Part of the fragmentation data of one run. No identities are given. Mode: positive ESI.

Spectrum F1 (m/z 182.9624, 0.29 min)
strong (>30%): 162.994 134.999 153.009
medium (5-30%): 172.978 116.988 144.983
weak (<5%): 105.003

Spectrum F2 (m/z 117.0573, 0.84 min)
strong (>30%): 57.935 75.935 59.073 76.933 80.945 97.007 58.066
medium (5-30%): 55.935 90.948 76.010 57.980

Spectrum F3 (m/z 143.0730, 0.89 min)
strong (>30%): 120.023 84.960
medium (5-30%): 97.007 143.073 102.013 102.970
weak (<5%): 78.997 128.062

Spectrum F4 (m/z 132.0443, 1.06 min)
strong (>30%): 72.937 113.964 90.948 132.044
medium (5-30%): 108.958 122.019 104.049
weak (<5%): 73.029 99.003

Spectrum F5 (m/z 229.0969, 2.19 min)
strong (>30%): 211.086 229.099 182.084
medium (5-30%): 70.065 100.050
weak (<5%): 87.012

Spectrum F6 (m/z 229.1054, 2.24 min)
strong (>30%): 211.086
medium (5-30%): 182.084 183.092
weak (<5%): 211.107

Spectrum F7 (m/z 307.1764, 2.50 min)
strong (>30%): 177.055 307.180
medium (5-30%): 70.065 147.124 114.103 145.029 290.151 173.103 248.038 60.056 248.129 293.081 295.096 113.071 115.086
weak (<5%): 298.155 112.087 79.870 97.057 110.923

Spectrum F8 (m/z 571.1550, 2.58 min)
strong (>30%): 172.039
medium (5-30%): 146.060 199.059 148.039 139.038 116.099 154.163 110.072

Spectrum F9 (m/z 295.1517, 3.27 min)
strong (>30%): 295.151
medium (5-30%): 81.070 84.081 119.085
weak (<5%): 277.049 249.055 221.059 287.118 123.117 85.065 277.195 53.025

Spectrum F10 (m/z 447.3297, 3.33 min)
strong (>30%): 447.329
medium (5-30%): 385.329
weak (<5%): 429.318 384.327

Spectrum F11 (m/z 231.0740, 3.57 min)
strong (>30%): 231.074
medium (5-30%): 185.132 185.032 160.134 145.101 157.102 86.096 159.116 137.059 94.113
weak (<5%): 60.902 105.069 81.070

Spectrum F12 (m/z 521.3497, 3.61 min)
strong (>30%): 521.350 380.331 398.341
medium (5-30%): 460.297
weak (<5%): 212.755 410.066 233.893 324.973

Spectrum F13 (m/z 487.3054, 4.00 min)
strong (>30%): 487.302 171.117 173.132 185.132 159.117 145.101 157.101 451.282 133.101 197.132
medium (5-30%): 107.086 215.142 119.085 199.148 201.127 203.143 161.132 147.117 189.126 183.117 469.292 93.070 131.086 95.086 187.149 243.138 225.164 289.181 81.070 219.139 121.102 243.175 123.081 433.276 175.148 211.148

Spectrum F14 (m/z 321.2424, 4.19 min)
strong (>30%): 321.240 81.070 275.200 151.112 69.070 95.085 93.070
medium (5-30%): 67.055 85.065 133.101 159.117 99.080 105.070 123.080 79.054 137.096 119.085 131.085 107.085 121.101 177.127 91.054 97.065 81.034 145.101 135.117 95.049 147.117 125.096 83.085 149.096 109.065 257.189 163.112 173.132 109.101

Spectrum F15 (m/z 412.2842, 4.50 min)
strong (>30%): 337.252 319.242 76.039 209.132 158.081 227.143
medium (5-30%): 213.163 199.148 159.117 227.178 211.148 107.085 225.164 185.132 81.070 95.085 105.070 157.101 241.195 147.117 145.101 133.101 295.242 119.085 223.148 171.117 183.117 161.133 121.101 131.085 109.101 201.163 93.070 135.117 229.159 85.065

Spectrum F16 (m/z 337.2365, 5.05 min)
strong (>30%): 273.185 291.196 121.101 107.085 95.085 193.061 81.070 93.070 319.224 119.086 55.055 131.085 123.080
medium (5-30%): 79.054 125.096 145.101 159.117 67.054 133.101 255.175 97.101 209.133 147.117 147.080 105.070 301.216 135.117 109.101 69.070 175.050 193.122 157.101 175.112 171.117 99.080 265.118

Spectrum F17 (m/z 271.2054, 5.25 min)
strong (>30%): 271.204 253.195
medium (5-30%): 147.117 159.117 145.101 57.070 95.085 81.070 109.101 71.086 173.132 107.086 123.117 83.085 97.101 161.133 143.085 229.194
weak (<5%): 67.054 105.070 133.101 119.085 85.101 69.070 157.100 121.100 211.147 171.115 197.131 55.055 57.034 215.178 185.132 79.054 93.070 131.085

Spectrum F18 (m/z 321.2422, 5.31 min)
strong (>30%): 321.240 275.200 151.112 81.070 95.085 95.049 93.070 107.085 123.080 67.054 133.101 119.085
medium (5-30%): 177.128 97.065 145.101 163.112 69.070 109.101 159.117 105.070 147.117 79.054 137.096 149.096 135.117 91.054 257.190 121.101 131.086 71.086 99.080 109.065 173.132 165.127 55.055 303.232

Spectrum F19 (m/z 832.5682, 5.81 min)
strong (>30%): 299.258
medium (5-30%): 440.277 62.060 422.265 268.263 379.224
weak (<5%): 779.470

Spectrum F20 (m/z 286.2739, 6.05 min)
strong (>30%): 286.276 240.268 256.263 268.263
medium (5-30%): 95.085 81.070 135.117 109.101 57.070 60.045 136.120 83.086 86.060 69.070 71.086 190.167 176.151 56.050 149.132 204.183 67.055 162.136 150.136 97.101 107.085 121.101 96.089 110.104 85.101 164.151 55.055 123.117 161.133 203.180 93.070
weak (<5%): 148.120

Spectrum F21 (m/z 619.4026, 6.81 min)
strong (>30%): 277.089 619.405
medium (5-30%): 527.355 565.226 115.037 203.908 167.885 190.019 134.837

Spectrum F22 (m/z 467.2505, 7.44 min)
strong (>30%): 467.250 421.209 62.982 170.979
medium (5-30%): 124.937 211.011
weak (<5%): 141.940 109.101 155.010 95.085 183.041 97.101

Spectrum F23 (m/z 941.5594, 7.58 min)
strong (>30%): 493.266 447.224
medium (5-30%): 62.982 170.979 124.937

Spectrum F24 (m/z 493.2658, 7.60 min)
strong (>30%): 493.266 447.224 62.982 170.979 124.937
medium (5-30%): 211.011 141.940
weak (<5%): 142.948 340.012

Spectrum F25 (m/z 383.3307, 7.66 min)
strong (>30%): 383.334 365.320 271.205 95.085 109.101
medium (5-30%): 81.070 69.070 159.116 161.132 107.085 133.101 121.101 213.163 187.148 135.117 147.117 149.132 119.086 105.070 201.163 83.086 145.101 253.195 123.117 255.211 157.101 173.132 257.227 131.085 239.179 231.173 185.132 93.070 67.055 100.076 111.117

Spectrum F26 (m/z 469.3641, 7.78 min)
strong (>30%): 469.365
medium (5-30%): 343.227 155.011
weak (<5%): 259.805

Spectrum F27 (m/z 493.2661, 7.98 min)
strong (>30%): 493.266 447.224 62.982
medium (5-30%): 124.937 170.979 141.940 211.010
weak (<5%): 142.948 467.056 157.933

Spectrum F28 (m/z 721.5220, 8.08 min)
strong (>30%): 721.523 379.246
medium (5-30%): 365.265 363.249 444.713 484.779 307.099 220.859
weak (<5%): 99.134

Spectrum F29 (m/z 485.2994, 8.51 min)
strong (>30%): 485.299
medium (5-30%): 205.023 148.998 377.302
weak (<5%): 146.868 391.316 134.949 54.010

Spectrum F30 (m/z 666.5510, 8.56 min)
strong (>30%): 73.065
medium (5-30%): 145.122 55.055

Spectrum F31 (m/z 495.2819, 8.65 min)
strong (>30%): 495.282 449.240 62.982
medium (5-30%): 170.979 124.937 211.010
weak (<5%): 141.940 155.011 86.060

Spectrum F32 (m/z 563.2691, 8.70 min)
strong (>30%): 495.280 449.242
medium (5-30%): 62.982 170.979 124.937 446.416 389.922 288.313 303.927

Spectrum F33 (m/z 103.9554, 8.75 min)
strong (>30%): 62.929
weak (<5%): 60.081 58.066

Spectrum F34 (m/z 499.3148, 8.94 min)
strong (>30%): 499.315
medium (5-30%): 205.024 148.997 391.316
weak (<5%): 386.057

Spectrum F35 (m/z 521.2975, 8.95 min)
strong (>30%): 521.298 475.254 62.982 170.979
medium (5-30%): 124.937 389.862 105.996

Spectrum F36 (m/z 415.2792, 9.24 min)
strong (>30%): 104.992 415.279 119.085
medium (5-30%): 355.259

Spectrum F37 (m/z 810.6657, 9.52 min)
strong (>30%): 73.065
medium (5-30%): 145.122 55.055

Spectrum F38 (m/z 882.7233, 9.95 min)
strong (>30%): 73.065
medium (5-30%): 55.055 145.122

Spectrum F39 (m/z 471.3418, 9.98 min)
strong (>30%): 104.992 471.341
medium (5-30%): 119.008 212.878 295.071 168.857 162.097 80.949

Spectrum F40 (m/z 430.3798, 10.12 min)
strong (>30%): 165.091 430.380 164.083
medium (5-30%): 90.977 226.952 158.964 205.121 166.094 292.047
weak (<5%): 130.958 67.089 187.055 57.009

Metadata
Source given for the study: environmental samples
Mass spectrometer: Q Exactive
Run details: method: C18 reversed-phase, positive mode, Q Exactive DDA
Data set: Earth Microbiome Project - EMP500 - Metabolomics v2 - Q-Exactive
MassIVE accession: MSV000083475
